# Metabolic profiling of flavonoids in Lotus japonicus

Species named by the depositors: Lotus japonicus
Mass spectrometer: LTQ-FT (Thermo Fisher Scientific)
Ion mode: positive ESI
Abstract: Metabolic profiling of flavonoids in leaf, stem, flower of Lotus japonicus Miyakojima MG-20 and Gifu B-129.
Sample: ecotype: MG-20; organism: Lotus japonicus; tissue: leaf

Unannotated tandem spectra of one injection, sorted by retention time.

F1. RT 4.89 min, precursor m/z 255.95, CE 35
mzs: [214.89, 215.98, 232.63]
intensities: [100, 4, 4]

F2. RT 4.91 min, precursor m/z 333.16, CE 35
mzs: [229.18, 287.13, 288.11, 304.77, 312.68, 321.36]
intensities: [4, 100, 15, 12, 19, 10]

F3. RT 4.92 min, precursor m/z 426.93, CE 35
mzs: [198.92, 295.28, 313.01, 313.95, 330.52, 381.10, 382.10, 384.95, 402.37, 404.78]
intensities: [18, 5, 100, 18, 10, 10, 11, 9, 6, 7]

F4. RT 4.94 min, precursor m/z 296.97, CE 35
mzs: [249.28, 250.11, 251.12, 255.09, 255.70, 273.02, 273.65]
intensities: [3, 11, 2, 10, 100, 2, 2]

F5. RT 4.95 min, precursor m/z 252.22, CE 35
mzs: [207.03, 208.11, 232.18, 232.87]
intensities: [100, 10, 3, 2]

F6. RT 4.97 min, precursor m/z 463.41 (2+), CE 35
mzs: [334.97, 344.84, 346.87, 348.02, 348.86, 417.16, 448.12, 448.91, 453.56, 454.38]
intensities: [9, 9, 13, 12, 79, 100, 90, 65, 26, 40]

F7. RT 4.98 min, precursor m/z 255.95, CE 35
mzs: [214.07, 215.01, 216.10, 232.55]
intensities: [2, 100, 5, 4]

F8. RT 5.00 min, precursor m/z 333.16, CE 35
mzs: [229.06, 287.18, 288.14, 304.73, 312.72, 321.56]
intensities: [3, 100, 15, 9, 19, 7]

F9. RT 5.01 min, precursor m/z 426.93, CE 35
mzs: [199.02, 295.35, 312.92, 313.96, 330.40, 381.11, 382.16, 384.96, 404.41, 406.91]
intensities: [13, 6, 100, 23, 9, 7, 7, 5, 7, 6]

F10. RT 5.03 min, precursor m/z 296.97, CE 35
mzs: [250.10, 255.63, 273.42]
intensities: [8, 100, 4]

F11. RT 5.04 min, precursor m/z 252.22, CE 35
mzs: [207.09, 208.14, 211.06, 231.02, 232.86]
intensities: [100, 9, 2, 6, 3]

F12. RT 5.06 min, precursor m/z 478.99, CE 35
mzs: [348.94, 350.91, 437.94, 438.96, 455.48, 456.49]
intensities: [2, 12, 100, 17, 15, 3]
